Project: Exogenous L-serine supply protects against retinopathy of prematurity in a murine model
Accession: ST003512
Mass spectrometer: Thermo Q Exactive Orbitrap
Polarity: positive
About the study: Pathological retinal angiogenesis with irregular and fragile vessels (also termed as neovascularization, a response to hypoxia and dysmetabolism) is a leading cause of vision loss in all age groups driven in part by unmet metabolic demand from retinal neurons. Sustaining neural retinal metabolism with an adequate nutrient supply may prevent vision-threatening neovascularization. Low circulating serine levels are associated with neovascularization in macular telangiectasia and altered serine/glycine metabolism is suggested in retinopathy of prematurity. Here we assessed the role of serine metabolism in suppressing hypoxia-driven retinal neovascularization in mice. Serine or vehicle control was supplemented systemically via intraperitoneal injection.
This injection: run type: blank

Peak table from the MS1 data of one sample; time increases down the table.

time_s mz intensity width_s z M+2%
173 299.078 2.5e4 7 - -
173 266.138 2.2e4 7 - -
173 407.875 2.2e4 8 - -
173 325.200 2.1e4 6 - -
173 69.895 2.0e4 10 - -
173 355.038 1.9e4 6 - -
173 149.044 1.8e4 9 - -
173 396.331 1.8e4 6 - -
173 291.193 1.7e4 11 - -
173 462.165 1.6e4 8 - -
173 156.138 1.4e4 94 - -
174 151.096 4.2e4 13 - -
174 252.996 3.8e4 7 - -
174 565.903 3.7e4 9 - -
174 149.055 3.7e4 9 - -
174 567.900 3.4e4 9 - -
174 332.118 3.3e4 8 - -
174 337.953 2.9e4 9 - -
174 258.986 2.9e4 10 - -
174 247.226 2.4e4 6 - -
176 129.050 5.1e4 8 - -
176 335.278 5.1e4 11 - -
176 253.215 5.1e4 9 - -
176 250.999 4.8e4 12 - -
176 219.174 4.7e4 11 - -
176 140.010 4.7e4 9 - -
176 161.024 4.2e4 8 - -
176 285.017 4.0e4 8 - -
176 347.950 3.6e4 9 - -
176 376.124 3.5e4 8 - -
176 393.141 3.3e4 8 - -
176 297.241 2.8e4 16 - -
176 174.127 2.6e4 11 - -
176 300.926 2.5e4 7 - -
176 78.359 2.0e4 13 - -
176 249.148 2.0e4 17 - -
176 88.460 1.8e4 15 - -
176 213.184 1.5e4 12 - -
178 307.247 5.3e4 8 - -
178 218.955 5.2e4 9 - -
